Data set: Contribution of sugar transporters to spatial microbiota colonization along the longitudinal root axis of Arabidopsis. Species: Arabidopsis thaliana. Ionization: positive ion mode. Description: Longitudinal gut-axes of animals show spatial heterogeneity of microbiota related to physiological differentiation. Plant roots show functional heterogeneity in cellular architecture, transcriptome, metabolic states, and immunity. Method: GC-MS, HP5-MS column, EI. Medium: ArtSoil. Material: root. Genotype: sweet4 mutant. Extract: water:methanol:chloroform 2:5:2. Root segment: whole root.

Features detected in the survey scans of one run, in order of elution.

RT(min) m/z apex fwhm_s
16.69 155.1 4.7e3 2
16.69 111.1 4.1e3 2
16.69 139.1 5.0e3 2
16.69 229.1 3.7e3 2
16.69 83.1 3.5e3 2
16.69 96.0 2.2e3 12
16.69 143.0 2.2e3 3
16.69 231.1 2.1e3 3
16.69 201.1 2.1e3 2
16.69 125.0 2.0e3 2
16.69 247.1 1.6e3 3
16.70 97.1 4.8e3 3
16.70 108.0 1.5e3 3
16.73 218.0 2.1e3 4
16.78 221.0 1.9e3 3
16.85 155.0 3.3e3 2
16.86 145.0 5.6e3 6
16.86 83.1 4.2e3 6
16.86 139.1 2.8e3 2
16.86 123.0 2.5e3 6
16.86 151.0 1.7e3 8
16.86 201.1 1.6e3 5
16.86 337.3 9.4e3 2
16.86 81.0 8.1e3 2
16.86 157.1 7.6e3 2
16.86 96.1 5.4e3 7
16.86 262.2 5.2e3 2
16.86 97.0 5.2e3 6
16.86 150.1 4.5e3 2
16.86 109.1 4.5e3 2
16.86 82.1 4.1e3 2
16.86 110.0 3.5e3 2
16.86 68.1 3.4e3 2
16.86 229.1 2.8e3 2
16.86 111.0 2.5e3 4
16.86 136.0 2.5e3 1
16.86 178.1 2.4e3 2
16.86 409.1 2.2e3 2
16.86 164.1 2.1e3 2
16.86 124.0 2.1e3 2
16.86 122.0 1.9e3 1
16.86 158.0 1.6e3 2
16.86 213.1 1.5e3 2
16.86 220.2 2.5e3 2
16.89 117.0 1.4e4 6
16.89 339.3 1.1e4 2
16.89 129.0 9.8e3 7
16.89 84.0 3.1e3 8
16.89 98.0 2.9e3 5
16.89 222.2 2.4e3 2
16.89 185.0 2.2e3 5
16.89 116.0 2.2e3 7
16.89 137.0 1.7e3 7
16.90 199.1 2.5e3 6
16.90 160.1 5.4e3 2
16.90 262.2 3.8e3 2
16.90 263.1 1.6e3 1
16.90 144.0 1.5e3 2
16.91 402.3 2.4e3 2
16.91 178.1 1.8e3 2
16.91 312.2 1.6e3 2
16.91 67.0 8.5e3 3
16.91 93.0 6.7e3 2
16.91 337.2 4.6e3 2
16.91 136.0 3.1e3 2
16.91 122.0 2.9e3 2
16.91 163.0 1.9e3 2
16.91 161.0 1.5e3 3
16.91 95.1 9.3e3 2
16.91 108.1 5.6e3 2
16.91 80.1 5.4e3 2
16.91 107.0 5.1e3 2
16.91 91.0 4.7e3 2
16.91 135.1 4.6e3 3
16.91 121.0 4.5e3 2
16.91 94.0 3.9e3 2
16.91 173.1 2.2e3 3
16.91 159.0 1.8e3 3
16.92 335.2 3.5e3 2
16.92 357.1 2.0e3 1
16.93 339.2 9.7e3 2
16.93 180.1 1.9e3 2
16.93 264.1 2.2e3 2
16.96 337.2 3.3e3 2
16.96 202.0 2.3e3 2
16.96 170.0 1.6e3 2
16.96 262.1 3.9e3 2
16.96 89.0 2.0e3 5
16.96 217.1 1.1e4 2
16.96 364.2 4.2e3 2
16.96 189.0 3.6e3 2
16.96 393.2 3.0e3 2
16.96 218.1 3.0e3 2
16.96 365.1 2.1e3 2
16.96 395.2 2.0e3 2
16.96 114.0 1.8e3 2
16.96 172.0 1.7e3 3
16.97 394.2 3.5e3 2
16.97 305.1 2.7e3 2
16.97 221.1 2.4e3 4
